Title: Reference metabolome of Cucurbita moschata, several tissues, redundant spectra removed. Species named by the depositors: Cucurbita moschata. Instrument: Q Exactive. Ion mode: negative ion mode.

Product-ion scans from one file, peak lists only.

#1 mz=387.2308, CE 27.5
strong (>30%): 59.013
medium (5-30%): 71.013 85.028 101.024 101.059 141.015 198.834 271.206 284.026 288.130 315.196

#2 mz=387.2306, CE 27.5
strong (>30%): 59.013 71.013
medium (5-30%): 64.011 80.964 89.023 101.023 141.046 310.003

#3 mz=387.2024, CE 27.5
strong (>30%): 59.012 71.012 89.023 101.023 111.008 113.023 119.034 387.204
medium (5-30%): 72.992 73.028 83.013 85.028 143.034 152.083 154.998 161.045 173.008 179.055

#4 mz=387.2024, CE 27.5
strong (>30%): 59.012 71.012 89.023 101.023 111.008 113.023 119.034 387.204
medium (5-30%): 72.992 73.028 83.013 85.028 143.034 152.083 154.998 161.045 173.008 179.055

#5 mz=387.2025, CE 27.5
strong (>30%): 59.013 71.013 73.028 85.028 89.023 101.023 113.023 161.045 225.149 387.202
medium (5-30%): 55.018 57.033 83.013 87.008 95.013 99.007 119.034 159.029

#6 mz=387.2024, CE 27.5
strong (>30%): 59.013
medium (5-30%): 71.013 85.028 101.023 161.045 345.192
weak (<5%): 73.028 89.023 113.023

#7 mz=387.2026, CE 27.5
strong (>30%): 59.013
medium (5-30%): 71.013 73.028 85.028 89.023 101.023 113.023 119.034 161.045
weak (<5%): 83.012 179.055 345.193

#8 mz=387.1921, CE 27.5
strong (>30%): 329.233 351.215 387.193
medium (5-30%): 99.081 129.091 169.123 181.123 199.133 211.133 219.100 221.115 233.115 249.110 330.237
weak (<5%): 59.013 193.123 311.223 352.220

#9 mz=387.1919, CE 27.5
strong (>30%): 211.133 329.233 387.192
medium (5-30%): 59.013 171.102 183.138 229.144 233.115 251.128 330.235 351.215
weak (<5%): 99.080 125.096 165.128

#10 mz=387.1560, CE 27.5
strong (>30%): 122.060 152.071 190.050 222.077 387.156
medium (5-30%): 107.036 132.044 158.024 162.055 355.130
weak (<5%): 130.029 131.037 153.074

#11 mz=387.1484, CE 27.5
strong (>30%): 79.956 80.964 96.959 289.181 387.148
medium (5-30%): 59.013 109.065 290.185 307.193
weak (<5%): 71.012 71.049 75.007 83.049 85.028 111.044 152.071 245.190 287.165

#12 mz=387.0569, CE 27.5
strong (>30%): 111.008 173.008
medium (5-30%): 59.012 71.012 85.028 89.023 101.023 151.039 154.998 191.019
weak (<5%): 72.992 93.033 113.023 119.034 123.044 127.050 129.018 145.061

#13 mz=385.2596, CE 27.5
strong (>30%): 223.170 311.223
medium (5-30%): 59.013 87.044 89.023 91.039 129.055 293.211 312.226
weak (<5%): 57.033 71.013 85.028 235.171 309.209

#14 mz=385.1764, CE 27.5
strong (>30%): 167.107 231.100 327.218 385.176
medium (5-30%): 59.013 69.033 152.995 191.107 197.117 209.118 249.111 249.150 267.197 293.177 309.208 328.220 349.199 367.135

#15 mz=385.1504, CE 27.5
strong (>30%): 59.012
medium (5-30%): 71.012 142.998 173.008 174.017 211.132
weak (<5%): 72.992 78.958 85.028 112.987 129.018 152.995 223.133 267.125

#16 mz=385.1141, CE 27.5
strong (>30%): 85.028 129.018
medium (5-30%): 57.033 59.013 71.013 72.992 87.008 103.002 119.049 147.029 163.039 191.019 193.035 209.030
weak (<5%): 89.023 111.008 113.023 367.053

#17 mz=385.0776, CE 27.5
strong (>30%): 85.028 191.019
medium (5-30%): 57.033 129.018 147.029 209.030
weak (<5%): 59.012 111.008 223.061

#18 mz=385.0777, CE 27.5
strong (>30%): 85.028 149.023 164.047 191.019 209.030 223.061
medium (5-30%): 57.033 59.013 71.013 111.008 121.028 129.018 147.029 179.071 193.013 208.037
weak (<5%): 134.036 149.059

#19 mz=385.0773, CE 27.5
strong (>30%): 85.028
medium (5-30%): 57.033 59.012 129.018 147.029 191.019 209.029
weak (<5%): 71.012 111.008 134.036

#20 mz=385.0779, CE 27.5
strong (>30%): 85.028 209.030
medium (5-30%): 57.033 59.012 129.018 149.060 181.812 181.894 191.019 198.092 217.997 240.887 248.005

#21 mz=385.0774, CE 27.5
strong (>30%): 85.028 209.030
medium (5-30%): 57.033 59.012 71.013 111.008 129.018 147.029 191.019 223.061
weak (<5%): 83.013 134.036 149.023 164.047

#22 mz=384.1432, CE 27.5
strong (>30%): 78.958 125.096 187.097 384.143
medium (5-30%): 97.065 121.029 123.080 126.100 140.011 152.995 196.037
weak (<5%): 59.013 71.061 188.100 297.111

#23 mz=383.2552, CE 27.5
strong (>30%): 59.013
medium (5-30%): 309.207 323.234
weak (<5%): 305.225

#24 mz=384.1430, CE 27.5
strong (>30%): 125.096 187.097
medium (5-30%): 78.958 97.065 123.081 384.143
weak (<5%): 57.033 126.099 140.011 214.047

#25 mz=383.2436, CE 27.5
strong (>30%): 111.080 197.118 291.197 309.207
medium (5-30%): 59.012 71.013 89.023 91.039 169.123 198.121 199.133 211.134 263.201 310.211
weak (<5%): 96.019 265.181 340.191 383.243

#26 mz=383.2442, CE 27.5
strong (>30%): 111.080 197.118 291.197 309.207
medium (5-30%): 59.013 89.023 91.039 169.122 171.102 199.133 211.133 227.128 263.202 292.200 310.211
weak (<5%): 137.096 198.120 265.181

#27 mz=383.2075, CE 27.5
strong (>30%): 59.013
medium (5-30%): 309.206
weak (<5%): 69.919 71.013 89.023 101.023 311.223

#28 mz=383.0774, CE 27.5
strong (>30%): 121.029
medium (5-30%): 191.034 225.056 295.061 311.093 313.072 339.087 383.077
weak (<5%): 181.065 291.197 309.208

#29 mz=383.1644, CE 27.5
strong (>30%): 133.068 143.045 277.123
medium (5-30%): 58.028 78.958 99.055 111.008 115.039 134.036 161.023 249.088 267.088 278.126 383.169
weak (<5%): 59.012 80.964 149.060 179.071

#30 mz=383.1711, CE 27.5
strong (>30%): 59.013 71.013 101.023 134.036 137.096 163.112 203.107 267.087 383.171
medium (5-30%): 73.028 85.028 89.023 113.023 149.060 187.076 193.050 221.117 365.160
